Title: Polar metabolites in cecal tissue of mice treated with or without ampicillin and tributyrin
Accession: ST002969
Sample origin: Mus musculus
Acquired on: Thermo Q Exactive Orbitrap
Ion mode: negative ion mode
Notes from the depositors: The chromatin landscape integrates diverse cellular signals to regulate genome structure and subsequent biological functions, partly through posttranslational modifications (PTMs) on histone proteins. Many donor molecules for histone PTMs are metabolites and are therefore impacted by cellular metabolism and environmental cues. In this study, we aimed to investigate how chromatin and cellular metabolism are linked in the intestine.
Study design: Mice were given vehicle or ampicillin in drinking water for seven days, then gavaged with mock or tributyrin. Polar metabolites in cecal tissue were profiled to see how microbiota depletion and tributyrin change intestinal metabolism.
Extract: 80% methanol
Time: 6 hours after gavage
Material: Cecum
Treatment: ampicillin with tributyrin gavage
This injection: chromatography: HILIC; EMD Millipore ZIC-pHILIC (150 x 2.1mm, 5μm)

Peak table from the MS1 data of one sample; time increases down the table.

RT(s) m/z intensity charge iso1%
1174 241.092 1.9e5 - -
1174 131.083 1.7e5 - -
1176 183.113 1.7e5 - -
1176 145.014 5.3e4 - -
1176 60.977 4.2e4 - -
1178 174.108 1.0e5 - -
1178 103.999 8.9e4 - -
1178 72.996 6.6e4 - -
1178 192.023 5.4e4 - -
1180 129.019 1.7e5 1 6
1180 195.051 1.0e5 - -
1180 147.030 6.8e4 - -
1180 173.009 6.7e4 - -
1182 170.021 1.4e5 - -
1182 111.009 9.1e4 - -
1182 85.030 6.4e4 - -
1182 104.035 4.9e4 - -
1182 99.009 4.2e4 - -
1182 579.028 1.2e5 1 15
1184 323.146 4.6e4 1 19
1186 84.009 3.8e5 - -
1186 129.014 5.2e4 - -
1188 127.015 5.9e4 - -
1188 97.012 4.7e4 - -
1190 115.040 8.7e4 - -
1190 72.996 7.5e4 - -
1196 240.871 7.0e4 - -
1200 254.926 7.5e4 - -
1200 238.870 5.4e4 - -
1200 237.871 5.1e4 - -
1202 109.041 1.6e5 - -
1202 107.036 5.6e4 - -
1204 106.041 1.9e5 - -
1204 127.015 6.0e4 - -
1208 133.014 8.3e4 - -
1208 61.008 4.4e4 - -
1210 121.030 8.8e4 - -
1212 78.959 1.8e5 - -
1214 107.036 4.6e4 - -
1216 126.031 1.4e5 - -
